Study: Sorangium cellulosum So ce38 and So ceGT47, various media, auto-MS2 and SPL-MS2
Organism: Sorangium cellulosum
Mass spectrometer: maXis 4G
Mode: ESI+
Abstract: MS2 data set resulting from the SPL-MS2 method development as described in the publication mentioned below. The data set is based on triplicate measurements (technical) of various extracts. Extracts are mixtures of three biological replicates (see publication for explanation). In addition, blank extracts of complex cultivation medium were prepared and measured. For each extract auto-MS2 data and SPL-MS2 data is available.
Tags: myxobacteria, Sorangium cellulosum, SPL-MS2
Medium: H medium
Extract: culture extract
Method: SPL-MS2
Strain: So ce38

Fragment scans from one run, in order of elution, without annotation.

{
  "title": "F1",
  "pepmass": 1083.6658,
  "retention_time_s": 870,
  "peak_mz": [491.3256, 492.3339, 495.3263, 509.3365, 510.3440, 535.3161, 536.3207, 553.3275, 554.3308, 555.3340],
  "y": [10, 4, 2, 3, 3, 5, 3, 100, 39, 11]
}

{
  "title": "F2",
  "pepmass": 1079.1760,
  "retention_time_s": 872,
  "peak_mz": [195.1164, 219.1178, 225.1628, 269.1511, 277.1944, 279.2082, 285.1811, 361.2136, 377.2459, 491.3272, 492.3289, 495.3240, 496.3264, 509.3382, 510.3498, 513.3340, 514.3411, 535.3176, 536.3178, 553.3271, 554.3314, 555.3317],
  "y": [3, 3, 2, 4, 2, 2, 3, 2, 3, 10, 2, 10, 4, 6, 2, 4, 3, 6, 2, 100, 31, 3]
}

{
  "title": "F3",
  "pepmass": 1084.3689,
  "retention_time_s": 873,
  "peak_mz": [491.3262, 492.3306, 495.3218, 509.3375, 535.3171, 536.3193, 553.3278, 554.3309, 555.3337, 556.3381],
  "y": [11, 6, 3, 6, 9, 3, 100, 41, 8, 2]
}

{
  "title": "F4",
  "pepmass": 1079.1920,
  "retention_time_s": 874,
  "peak_mz": [249.1628, 269.1539, 491.3265, 495.3241, 496.3283, 509.3373, 513.3345, 535.3149, 553.3276, 554.3310, 555.3345],
  "y": [2, 2, 11, 10, 4, 3, 3, 6, 100, 26, 3]
}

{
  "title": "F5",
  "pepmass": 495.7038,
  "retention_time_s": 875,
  "peak_mz": [181.1001, 195.1163, 207.1162, 209.1311, 211.1474, 221.1315, 223.1477, 225.1642, 233.1317, 235.1473, 245.1316, 247.1473, 248.1524, 249.1629, 261.1619, 263.1772, 275.1790, 287.1790, 307.1672, 327.2094, 357.2569, 401.2445],
  "y": [45, 40, 39, 40, 44, 67, 46, 44, 59, 60, 66, 100, 39, 40, 43, 44, 45, 40, 41, 49, 41, 44]
}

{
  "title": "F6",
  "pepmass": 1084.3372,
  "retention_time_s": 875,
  "peak_mz": [491.3276, 492.3300, 509.3362, 535.3167, 536.3216, 553.3279, 554.3309, 555.3333],
  "y": [13, 6, 4, 8, 4, 100, 46, 7]
}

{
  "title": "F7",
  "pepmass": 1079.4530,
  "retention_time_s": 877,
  "peak_mz": [235.1481, 491.3275, 492.3303, 495.3227, 496.3259, 509.3371, 513.3333, 535.3161, 553.3279, 554.3295, 555.3337],
  "y": [2, 17, 5, 9, 2, 4, 4, 10, 100, 28, 4]
}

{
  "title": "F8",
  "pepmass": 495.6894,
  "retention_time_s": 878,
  "peak_mz": [181.1010, 185.1319, 193.0999, 195.1172, 209.1322, 219.1165, 221.1329, 223.1469, 225.1644, 233.1319, 235.1482, 236.1531, 247.1477, 249.1628, 259.1488, 273.1613, 287.1784, 329.2279, 343.2382, 381.2566, 382.2611, 435.3024],
  "y": [43, 44, 57, 84, 91, 54, 53, 70, 50, 76, 100, 46, 91, 58, 45, 72, 48, 49, 65, 64, 43, 51]
}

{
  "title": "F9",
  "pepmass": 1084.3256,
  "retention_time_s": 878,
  "peak_mz": [491.3278, 492.3311, 509.3366, 510.3396, 535.3167, 536.3220, 553.3279, 554.3303, 555.3328],
  "y": [12, 4, 4, 2, 7, 2, 100, 42, 10]
}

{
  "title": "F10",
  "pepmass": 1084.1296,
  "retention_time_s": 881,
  "peak_mz": [491.3255, 492.3310, 509.3356, 535.3141, 536.3171, 553.2036, 553.3264, 554.3306, 555.3327],
  "y": [13, 4, 4, 11, 4, 2, 100, 47, 17]
}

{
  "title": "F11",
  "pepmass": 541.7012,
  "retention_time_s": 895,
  "peak_mz": [301.7526, 337.2655, 495.3229, 496.3253],
  "y": [48, 100, 61, 55]
}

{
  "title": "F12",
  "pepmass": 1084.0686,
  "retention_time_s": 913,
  "peak_mz": [491.3273, 492.3311, 495.3241, 496.3248, 497.3416, 509.3375, 535.3166, 536.3240, 551.3118, 552.3158, 553.3274, 554.3307, 555.3353, 556.3380, 700.5173, 727.5301, 1059.5863],
  "y": [11, 5, 3, 4, 4, 5, 11, 6, 3, 2, 100, 39, 9, 2, 4, 2, 2]
}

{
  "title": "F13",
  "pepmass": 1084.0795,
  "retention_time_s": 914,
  "peak_mz": [270.1510, 439.2578, 491.3252, 492.3308, 495.3251, 496.3218, 497.3383, 509.3345, 535.3162, 536.3204, 551.3113, 553.3268, 554.3312, 555.3336, 674.5126, 727.5358, 1078.7041],
  "y": [2, 2, 12, 5, 3, 2, 3, 5, 9, 6, 4, 100, 42, 9, 2, 3, 2]
}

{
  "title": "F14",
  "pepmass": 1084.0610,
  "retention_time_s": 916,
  "peak_mz": [475.2808, 491.3272, 492.3342, 495.3231, 509.3376, 513.3304, 535.3181, 536.3196, 551.3082, 552.3130, 553.3268, 554.3300, 555.3365, 556.3394, 700.5283, 701.5247, 713.5152, 727.5436, 728.5414, 952.3100, 1003.9246],
  "y": [2, 12, 4, 3, 5, 3, 10, 7, 11, 5, 100, 49, 11, 2, 4, 2, 2, 3, 2, 3, 3]
}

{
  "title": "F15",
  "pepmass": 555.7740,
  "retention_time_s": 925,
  "peak_mz": [351.2775, 513.3358, 553.3316],
  "y": [100, 55, 53]
}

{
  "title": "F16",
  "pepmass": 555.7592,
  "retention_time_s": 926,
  "peak_mz": [205.1943, 351.2775, 352.2825, 401.4793],
  "y": [12, 100, 36, 13]
}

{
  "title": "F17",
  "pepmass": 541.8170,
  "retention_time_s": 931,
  "peak_mz": [337.2655, 364.2751, 495.3214],
  "y": [100, 93, 68]
}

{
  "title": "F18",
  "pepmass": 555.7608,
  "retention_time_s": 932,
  "peak_mz": [351.2786, 352.2814, 353.2861],
  "y": [100, 33, 5]
}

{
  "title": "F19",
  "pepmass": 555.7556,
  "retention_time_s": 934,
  "peak_mz": [205.1937, 351.2781, 352.2812, 353.2873, 456.2822, 460.3419],
  "y": [3, 100, 26, 4, 2, 2]
}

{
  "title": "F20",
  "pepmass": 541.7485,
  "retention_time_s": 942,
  "peak_mz": [199.1233, 200.1301, 201.1369, 205.1961, 337.2632, 338.2662, 349.2621],
  "y": [3, 9, 4, 5, 100, 25, 4]
}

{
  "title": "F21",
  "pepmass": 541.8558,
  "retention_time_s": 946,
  "peak_mz": [200.1304, 205.1962, 337.2632, 338.2668, 339.2692],
  "y": [9, 3, 100, 25, 4]
}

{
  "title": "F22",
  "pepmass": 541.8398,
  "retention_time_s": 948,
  "peak_mz": [200.1300, 201.1357, 205.1960, 337.2633, 338.2658, 339.2685, 360.2237, 370.3106, 458.4364],
  "y": [9, 3, 3, 100, 24, 2, 2, 2, 2]
}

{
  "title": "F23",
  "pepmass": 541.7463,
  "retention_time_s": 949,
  "peak_mz": [200.1310, 205.1944, 241.9804, 281.2018, 337.2063, 337.2632, 338.2670, 339.2668, 393.2295, 400.4423, 495.3203],
  "y": [8, 4, 4, 4, 5, 100, 25, 3, 4, 4, 3]
}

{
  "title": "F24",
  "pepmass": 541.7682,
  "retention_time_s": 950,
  "peak_mz": [200.1307, 313.2708, 337.2619, 338.2671, 339.2697, 473.3853, 524.3903],
  "y": [17, 10, 100, 20, 7, 5, 7]
}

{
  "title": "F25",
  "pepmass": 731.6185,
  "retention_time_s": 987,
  "peak_mz": [237.2217, 285.2572, 302.2836, 304.3001, 362.3059, 363.3075, 364.3190, 551.5026, 552.5084, 553.5143, 569.5105, 570.5231, 571.5231, 572.5303, 573.4860, 586.5172, 587.5193, 588.5304, 589.5347, 590.5387, 591.4948, 592.5009],
  "y": [18, 28, 11, 11, 10, 13, 26, 9, 11, 10, 19, 51, 17, 9, 12, 11, 66, 100, 50, 13, 35, 14]
}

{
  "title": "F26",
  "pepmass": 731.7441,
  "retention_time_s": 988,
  "peak_mz": [285.2561, 286.2610, 302.2834, 303.2854, 304.3003, 362.3041, 491.4088, 552.5118, 569.5088, 570.5219, 571.5260, 586.5187, 587.5204, 588.5310, 589.5361, 590.5377, 591.4981, 592.5014, 660.5299, 700.5260, 727.5317, 728.5425],
  "y": [22, 15, 10, 9, 9, 9, 11, 10, 13, 36, 28, 16, 47, 100, 41, 14, 30, 17, 15, 11, 12, 8]
}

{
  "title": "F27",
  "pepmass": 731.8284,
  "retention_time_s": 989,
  "peak_mz": [285.2576, 302.2855, 304.2986, 362.3062, 363.3049, 364.3177, 569.5081, 570.5212, 571.5229, 572.5245, 573.4849, 586.5182, 587.5191, 588.5322, 589.5345, 590.5396, 591.4964, 592.5010, 660.5312, 674.5117, 692.5158, 727.5388],
  "y": [23, 11, 15, 10, 10, 16, 22, 40, 26, 10, 14, 14, 37, 100, 66, 9, 34, 20, 15, 10, 10, 12]
}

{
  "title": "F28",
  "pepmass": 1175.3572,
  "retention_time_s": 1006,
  "peak_mz": [279.2672, 281.2818, 395.2539, 521.4906, 617.4885, 618.4916, 619.4941, 660.5312, 661.5336, 662.5369],
  "y": [5, 2, 6, 5, 39, 20, 5, 100, 49, 12]
}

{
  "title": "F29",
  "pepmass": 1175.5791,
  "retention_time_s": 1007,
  "peak_mz": [279.2664, 297.2758, 395.2578, 521.4926, 532.3779, 617.4891, 618.4907, 619.4955, 660.5308, 661.5333, 662.5381, 700.5229, 701.5255, 727.5356, 1049.3010, 1049.9615, 1050.3027],
  "y": [5, 2, 4, 3, 3, 39, 17, 5, 100, 42, 11, 3, 2, 2, 2, 2, 2]
}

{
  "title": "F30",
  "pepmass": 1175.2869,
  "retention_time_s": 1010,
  "peak_mz": [279.2683, 280.2703, 281.2805, 395.2551, 519.5151, 521.5139, 617.4891, 618.4901, 619.5016, 660.5311, 661.5342, 662.5380, 663.5340, 727.5312],
  "y": [6, 4, 3, 6, 3, 5, 40, 16, 4, 100, 36, 10, 4, 3]
}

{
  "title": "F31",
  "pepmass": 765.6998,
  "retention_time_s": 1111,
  "peak_mz": [517.3359, 561.5119, 562.5147, 622.5117, 623.5164, 648.5248, 660.5303, 661.5288, 663.5278, 686.5471, 687.5507, 700.5231, 727.5236, 728.5338, 743.6317, 763.5395, 763.6812, 765.6991],
  "y": [4, 28, 11, 6, 3, 6, 11, 6, 4, 11, 4, 4, 3, 4, 3, 4, 5, 100]
}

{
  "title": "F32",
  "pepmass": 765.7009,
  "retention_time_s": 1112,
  "peak_mz": [357.3247, 561.5121, 562.5131, 563.5210, 622.5156, 623.5288, 648.5301, 660.5279, 661.5319, 662.5353, 686.5462, 700.5231, 765.6996],
  "y": [4, 17, 9, 4, 3, 3, 4, 5, 2, 2, 6, 4, 100]
}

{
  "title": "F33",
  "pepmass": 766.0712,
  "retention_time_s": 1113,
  "peak_mz": [550.6259, 561.5118, 562.5162, 575.5012, 622.5145, 648.5283, 660.5302, 686.5438, 687.5526, 688.5467, 702.5007, 728.4980, 729.5485, 763.6749],
  "y": [16, 100, 77, 16, 47, 15, 56, 48, 16, 13, 17, 19, 18, 15]
}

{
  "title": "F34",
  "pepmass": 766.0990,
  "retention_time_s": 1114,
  "peak_mz": [353.7259, 357.3309, 561.5139, 562.5167, 622.5142, 623.5167, 648.5376, 660.5291, 662.5370, 686.5470, 687.5480, 691.5019, 705.8247, 741.5499],
  "y": [18, 18, 100, 59, 25, 15, 13, 18, 14, 37, 13, 12, 16, 12]
}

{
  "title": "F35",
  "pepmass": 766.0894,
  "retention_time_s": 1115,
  "peak_mz": [388.7361, 561.5127, 562.5143, 563.5175, 622.5159, 623.5139, 648.5294, 649.5296, 660.5271, 686.5491, 687.5474, 700.5210, 701.5344, 744.9139],
  "y": [10, 100, 30, 13, 14, 8, 11, 8, 17, 26, 21, 8, 8, 12]
}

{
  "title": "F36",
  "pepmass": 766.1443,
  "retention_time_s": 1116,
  "peak_mz": [561.5128, 562.5142, 622.5157, 623.5142, 648.5364, 660.5311, 661.5416, 681.4720, 686.5445, 687.5489],
  "y": [100, 55, 50, 11, 20, 39, 12, 12, 44, 14]
}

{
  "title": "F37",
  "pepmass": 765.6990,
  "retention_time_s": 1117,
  "peak_mz": [561.5123, 562.5160, 622.5148, 649.5393, 658.5237, 660.5333, 661.5338, 686.5441, 687.5450, 689.5165, 765.6990],
  "y": [20, 12, 10, 5, 5, 8, 5, 8, 5, 4, 100]
}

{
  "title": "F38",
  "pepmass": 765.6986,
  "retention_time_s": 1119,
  "peak_mz": [195.0045, 361.2364, 561.5110, 562.5142, 584.3545, 622.5143, 648.5316, 649.5323, 660.5313, 662.5300, 673.4818, 686.5475, 687.5483, 701.5289, 765.7002],
  "y": [5, 5, 23, 6, 5, 18, 9, 6, 16, 5, 5, 12, 8, 6, 100]
}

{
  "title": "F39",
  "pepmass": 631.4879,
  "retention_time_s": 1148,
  "peak_mz": [337.2733, 338.2739, 351.2512, 599.4968, 622.5106, 623.5203, 631.4877],
  "y": [10, 4, 4, 10, 4, 7, 100]
}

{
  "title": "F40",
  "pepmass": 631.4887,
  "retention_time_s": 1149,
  "peak_mz": [263.2393, 277.2190, 337.2744, 419.3091, 595.4547, 599.4992, 622.5153, 623.5246, 631.4884],
  "y": [5, 6, 6, 5, 4, 9, 12, 5, 100]
}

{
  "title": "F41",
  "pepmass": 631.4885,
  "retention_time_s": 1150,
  "peak_mz": [263.2363, 337.2722, 419.3151, 461.3206, 599.5010, 600.5021, 622.5115, 629.4933, 631.4879],
  "y": [8, 20, 6, 5, 14, 12, 7, 10, 100]
}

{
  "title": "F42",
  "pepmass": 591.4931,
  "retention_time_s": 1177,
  "peak_mz": [505.4186, 575.4777, 584.8370, 589.5177, 591.4937],
  "y": [6, 5, 6, 5, 100]
}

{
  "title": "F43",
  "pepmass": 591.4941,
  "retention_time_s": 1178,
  "peak_mz": [589.5190, 591.4936],
  "y": [6, 100]
}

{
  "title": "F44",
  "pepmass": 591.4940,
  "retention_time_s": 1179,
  "peak_mz": [575.4565, 589.4668, 591.4938],
  "y": [4, 4, 100]
}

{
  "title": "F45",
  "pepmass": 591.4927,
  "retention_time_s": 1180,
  "peak_mz": [589.5117, 591.4935],
  "y": [4, 100]
}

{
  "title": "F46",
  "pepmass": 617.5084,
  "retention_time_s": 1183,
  "peak_mz": [615.4907, 617.5089],
  "y": [13, 100]
}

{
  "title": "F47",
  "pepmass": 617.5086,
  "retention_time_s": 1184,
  "peak_mz": [458.8276, 614.4819, 615.4906, 617.5085],
  "y": [5, 3, 14, 100]
}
